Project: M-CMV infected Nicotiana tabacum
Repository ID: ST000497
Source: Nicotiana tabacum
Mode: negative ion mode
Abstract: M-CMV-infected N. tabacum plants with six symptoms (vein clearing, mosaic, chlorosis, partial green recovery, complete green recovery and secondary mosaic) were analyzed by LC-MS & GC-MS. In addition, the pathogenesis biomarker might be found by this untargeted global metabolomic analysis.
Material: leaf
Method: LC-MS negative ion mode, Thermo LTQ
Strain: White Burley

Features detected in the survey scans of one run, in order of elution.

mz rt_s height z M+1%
821.3 220 3.0e5 1 45
461.4 220 6.9e3 1 36
698.4 220 6.5e3 - -
843.2 221 1.1e4 1 60
341.2 225 1.0e4 1 17
243.1 226 7.0e3 - -
587.4 227 7.1e3 1 30
325.3 229 1.9e4 1 20
835.4 230 1.7e5 1 46
341.3 230 8.4e3 - -
401.3 230 7.0e3 - -
369.1 232 7.4e3 1 18
805.4 234 2.4e4 1 42
445.3 236 8.6e3 1 26
413.2 238 1.3e4 1 20
357.2 238 9.4e3 1 23
601.4 239 7.0e3 1 45
819.3 240 8.9e3 1 52
849.4 241 1.1e4 1 40
198.0 241 7.8e3 - -
265.1 241 7.3e3 1 19
371.2 242 6.5e3 1 30
242.2 245 4.0e4 1 15
325.3 249 1.0e4 - -
805.4 250 2.2e5 1 42
827.4 250 9.7e3 1 47
158.1 250 2.3e6 1 8
157.1 250 3.5e5 - -
92.9 250 5.0e4 - -
317.2 250 8.3e3 - -
327.3 251 1.0e6 1 18
655.0 251 3.2e4 1 6
349.2 251 1.2e4 1 32
654.4 251 1.1e4 - -
363.1 251 7.7e3 1 33
677.4 251 6.3e3 - -
156.3 251 6.1e4 - -
155.3 251 1.6e4 - -
803.4 252 9.0e3 - -
804.6 252 8.1e3 - -
203.1 254 1.1e4 - -
321.1 254 6.2e3 1 28
403.3 256 9.9e3 1 24
173.1 257 1.4e4 1 13
329.3 258 2.0e4 1 20
835.4 258 6.6e3 1 49
471.0 261 7.0e3 1 25
329.3 264 4.3e5 1 20
351.2 264 8.4e3 1 28
413.0 264 6.8e3 - -
659.1 265 1.1e4 1 37
803.3 266 1.2e4 1 47
327.2 267 1.1e4 1 25
353.2 268 3.5e4 1 25
329.3 268 2.6e4 1 25
92.3 269 1.2e4 - -
456.4 271 8.7e3 1 31
311.2 273 4.4e4 1 22
309.3 273 6.6e3 - -
325.3 274 9.7e3 1 19
83.0 274 7.6e3 1 8
329.3 274 7.5e3 - -
197.1 279 1.3e4 - -
309.2 280 1.6e4 1 28
209.1 283 7.1e3 1 16
157.1 283 3.2e4 - -
715.1 285 3.0e4 1 16
187.1 285 2.1e4 1 20
716.1 285 1.0e4 1 34
293.2 286 2.9e5 1 17
587.1 286 1.3e4 1 30
377.0 286 1.1e4 1 24
569.0 287 9.4e3 1 28
395.4 287 7.9e3 - -
309.3 288 5.6e4 1 20
447.4 290 1.3e4 1 23
501.4 292 9.1e3 1 31
287.4 293 1.6e4 1 17
197.1 293 1.1e5 1 11
483.0 293 2.8e4 1 30
505.4 293 6.8e3 1 40
169.1 294 7.6e3 - -
325.2 294 6.5e3 - -
309.3 296 5.3e4 1 18
201.1 296 7.2e3 1 13
311.3 296 4.5e4 - -
503.3 296 1.9e4 1 29
291.2 297 1.2e4 - -
307.3 297 7.0e3 - -
277.2 297 9.3e3 1 21
287.3 298 7.9e3 1 19
211.1 298 7.8e3 1 19
265.2 298 9.0e3 1 20
228.9 299 6.2e3 - -
190.2 300 1.0e6 1 11
189.2 300 1.9e5 - -
226.2 300 1.1e4 - -
311.3 300 5.6e4 1 18
188.2 300 1.8e4 - -
291.2 300 1.2e4 - -
